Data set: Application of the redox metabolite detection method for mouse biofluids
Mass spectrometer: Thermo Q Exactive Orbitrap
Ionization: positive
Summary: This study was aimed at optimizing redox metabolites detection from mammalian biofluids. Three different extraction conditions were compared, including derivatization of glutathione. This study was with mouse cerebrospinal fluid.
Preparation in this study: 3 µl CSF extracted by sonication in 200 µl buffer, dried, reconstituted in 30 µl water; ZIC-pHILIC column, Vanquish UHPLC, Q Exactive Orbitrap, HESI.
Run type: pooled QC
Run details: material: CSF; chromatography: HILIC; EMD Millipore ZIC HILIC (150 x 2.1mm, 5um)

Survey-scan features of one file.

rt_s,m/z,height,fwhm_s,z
605,492.404,4.6e4,31,-
605,415.042,4.4e4,11,-
605,435.300,4.4e4,17,-
605,183.149,4.4e4,15,-
605,664.461,3.9e4,18,-
605,358.981,3.7e4,41,-
605,188.053,3.4e4,15,-
605,126.055,3.4e4,63,-
605,223.119,3.4e4,9,-
605,448.289,3.2e4,47,-
605,173.165,3.2e4,61,-
605,155.118,2.9e4,63,-
605,185.092,2.9e4,27,-
605,122.096,2.7e4,43,-
605,203.183,2.5e4,54,-
605,127.087,2.5e4,19,-
605,444.331,2.5e4,38,-
605,488.300,2.5e4,51,-
605,448.349,2.4e4,61,-
605,115.123,2.4e4,29,-
605,244.190,2.3e4,44,-
605,580.322,2.2e4,10,-
605,167.154,2.2e4,58,-
605,468.388,2.1e4,27,-
605,400.305,2.0e4,26,-
605,389.006,1.5e4,16,-
607,270.982,5.6e4,26,-
607,120.065,4.4e4,24,-
607,298.100,3.4e4,13,-
607,211.019,3.1e4,36,-
607,210.007,2.8e4,31,-
607,118.086,2.8e4,22,-
607,482.404,2.7e4,73,-
607,145.170,2.6e4,56,-
607,131.118,2.2e4,52,-
607,159.149,2.2e4,59,-
607,150.128,2.1e4,49,-
607,116.107,2.1e4,40,-
609,683.025,4.6e4,26,-
609,463.000,4.5e4,18,-
609,441.018,3.8e4,15,-
609,407.016,3.3e4,25,-
609,615.008,2.8e4,21,-
609,444.989,2.7e4,24,-
609,701.035,2.5e4,15,-
609,364.979,2.4e4,22,-
609,436.959,2.3e4,24,-
609,320.108,2.2e4,9,-
609,237.108,2.0e4,9,-
612,400.999,5.6e4,24,-
612,269.044,5.4e4,34,-
612,233.026,4.5e4,18,-
612,665.015,3.5e4,20,-
612,362.015,3.0e4,29,-
612,661.031,2.8e4,11,-
612,423.008,2.4e4,22,-
612,272.007,2.2e4,24,-
612,169.086,2.2e4,77,-
612,252.972,2.1e4,11,-
612,246.028,1.9e4,11,-
612,327.252,1.8e4,11,-
614,249.999,4.0e4,46,-
614,256.030,3.9e4,25,-
614,198.014,3.2e4,35,-
614,253.066,3.1e4,29,-
614,125.038,3.0e4,25,-
614,340.971,2.6e4,38,-
614,297.057,2.6e4,75,-
614,280.162,2.5e4,20,-
614,166.046,2.4e4,85,-
614,686.199,2.3e4,11,-
614,172.097,2.1e4,11,-
614,476.197,1.7e4,9,-
614,196.105,1.4e4,11,-
616,385.022,4.4e4,29,-
616,228.018,4.3e4,42,-
616,320.988,3.0e4,26,-
616,214.180,2.6e4,13,-
616,121.040,2.5e4,93,-
616,680.979,2.4e4,11,-
616,176.001,1.5e4,9,-
616,832.239,1.4e4,9,-
618,232.129,5.6e4,15,-
618,293.989,5.4e4,47,-
618,209.003,4.2e4,15,-
618,91.054,1.4e4,13,-
620,435.299,3.2e4,24,-
620,438.378,3.1e4,13,-
620,98.984,3.0e4,11,-
620,163.112,2.1e4,13,-
620,225.196,1.8e4,42,-
620,278.268,1.8e4,15,-
623,292.955,4.8e4,15,-
623,278.012,4.7e4,41,-
623,234.022,3.6e4,18,-
623,369.428,2.5e4,22,-
623,408.272,2.4e4,13,-
623,79.021,2.2e4,18,-
623,170.129,1.9e4,9,-
623,405.299,1.9e4,15,-
623,159.065,1.8e4,9,-
623,208.973,1.7e4,18,-
623,131.118,1.3e4,13,-
625,183.101,2.8e4,114,-
625,221.003,2.7e4,18,-
625,189.148,2.7e4,18,-
625,212.953,2.5e4,15,-
625,521.380,2.3e4,22,-
625,396.915,2.0e4,13,-
625,482.404,2.0e4,13,-
625,270.973,2.0e4,11,-
625,155.118,1.8e4,13,-
625,422.338,1.8e4,9,-
625,137.096,1.5e4,11,-
627,277.139,5.5e4,13,-
627,271.027,4.8e4,15,-
627,214.032,4.7e4,26,-
627,252.123,2.6e4,26,-
627,185.154,2.6e4,79,-
627,327.252,2.4e4,18,-
627,251.046,2.1e4,26,-
627,213.048,2.0e4,9,-
627,244.190,1.7e4,22,-
627,154.086,1.4e4,11,-
629,203.223,2.7e4,26,-
629,127.112,2.6e4,120,-
629,140.959,2.6e4,22,-
629,132.102,2.3e4,15,-
629,112.039,2.1e4,13,-
629,240.142,2.1e4,15,-
629,322.910,2.0e4,15,-
629,195.974,1.5e4,18,-
631,222.982,5.7e4,22,-
631,244.932,2.9e4,22,-
631,390.063,2.9e4,20,-
631,164.136,2.7e4,33,-
631,120.972,2.6e4,22,-
631,166.064,2.6e4,18,-
631,181.122,2.5e4,35,-
631,172.980,2.3e4,13,-
631,296.926,2.1e4,9,-
631,129.091,2.0e4,22,-
631,181.159,1.8e4,11,-
631,99.055,1.5e4,18,-
631,150.128,1.5e4,9,-
631,107.085,1.3e4,9,-
631,136.112,1.3e4,9,-
631,235.153,1.2e4,9,-
634,244.964,4.6e4,15,-
634,142.086,2.0e4,46,-
634,760.217,1.9e4,9,-
634,332.060,1.7e4,11,-
634,236.897,1.7e4,15,-
634,444.331,1.6e4,9,-
634,550.217,1.6e4,9,-
634,225.999,1.3e4,9,-
636,234.917,4.7e4,15,-
636,203.955,3.6e4,26,-
636,168.946,3.4e4,22,-
636,136.062,3.2e4,26,-
636,243.965,2.9e4,18,-
636,268.893,2.8e4,18,-
636,350.071,2.3e4,15,-
636,374.903,2.1e4,11,-
636,187.133,2.0e4,22,-
636,142.026,1.8e4,9,-
636,557.245,1.8e4,18,-
636,361.365,1.7e4,13,-
638,186.944,5.6e4,22,-
638,100.024,3.2e4,33,-
638,305.268,2.5e4,11,-
638,280.162,1.8e4,15,-
640,347.071,5.4e4,18,-
640,369.053,4.0e4,15,-
640,122.006,3.9e4,28,-
640,137.984,3.2e4,24,-
640,125.038,3.2e4,11,-
640,186.149,2.8e4,140,-
640,186.185,2.6e4,53,-
640,415.042,2.5e4,42,-
640,188.129,2.2e4,26,-
640,183.138,2.1e4,22,-
640,304.299,2.0e4,15,-
640,138.091,1.9e4,33,-
640,136.076,1.8e4,11,-
640,247.226,1.8e4,11,-
640,350.326,1.8e4,18,-
640,221.138,1.8e4,15,-
640,289.273,1.7e4,9,-
640,111.055,1.6e4,13,-
640,183.149,1.6e4,13,-
642,239.127,2.5e4,22,-
642,332.998,2.2e4,24,-
642,405.299,1.9e4,22,-
642,465.376,1.9e4,18,-
642,164.930,1.8e4,13,-
642,213.185,1.7e4,9,-
642,296.925,1.5e4,9,-
642,179.128,1.4e4,11,-
642,145.122,1.3e4,18,-
